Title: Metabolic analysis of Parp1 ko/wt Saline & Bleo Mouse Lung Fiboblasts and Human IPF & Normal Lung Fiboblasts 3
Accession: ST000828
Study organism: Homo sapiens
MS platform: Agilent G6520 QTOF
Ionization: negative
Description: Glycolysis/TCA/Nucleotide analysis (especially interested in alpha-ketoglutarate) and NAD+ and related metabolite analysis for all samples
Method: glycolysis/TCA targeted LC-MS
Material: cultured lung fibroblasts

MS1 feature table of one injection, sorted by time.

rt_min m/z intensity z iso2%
34.30 311.166 7.8e2 - -
34.30 150.933 6.7e2 - -
34.33 177.038 8.9e2 - -
34.33 118.969 6.6e2 - -
34.35 1008.006 1.0e3 1 -
34.36 263.050 1.1e3 - -
34.36 305.250 6.3e2 - -
34.38 709.942 7.4e2 - -
34.38 242.172 6.6e2 - -
34.40 136.934 5.9e2 - -
34.40 209.064 5.9e2 - -
34.41 299.003 1.3e3 - -
34.43 423.092 6.0e2 - -
34.45 293.176 7.0e2 - -
34.45 142.021 6.2e2 - -
34.46 316.059 6.4e2 - -
34.48 171.102 6.7e2 - -
34.48 257.924 5.8e2 - -
34.49 339.024 5.9e2 - -
34.51 312.906 6.2e2 - -
34.53 417.069 7.2e2 - -
34.55 286.908 6.8e2 - -
34.55 225.079 6.7e2 - -
34.58 387.010 6.5e2 - -
34.61 357.927 8.1e2 - -
34.63 449.096 6.7e2 - -
34.65 284.268 1.4e3 - -
34.68 305.249 6.2e2 - -
34.71 593.976 7.5e2 - -
34.73 208.071 1.4e3 - -
34.73 277.047 6.3e2 - -
34.74 174.991 7.7e2 - -
34.76 281.247 1.4e3 - -
34.76 311.165 9.0e2 - -
34.76 330.920 7.7e2 - -
34.78 305.017 1.3e3 - -
34.78 1046.007 1.3e3 1 -
34.78 151.053 9.8e2 - -
34.78 347.010 9.5e2 - -
34.78 709.945 8.8e2 - -
34.78 242.175 8.0e2 - -
34.78 989.020 6.1e2 - -
34.78 985.003 6.1e2 - -
34.78 265.004 5.9e2 - -
34.78 1177.233 5.8e2 - -
34.83 121.034 1.0e3 - -
34.84 263.046 9.3e2 - -
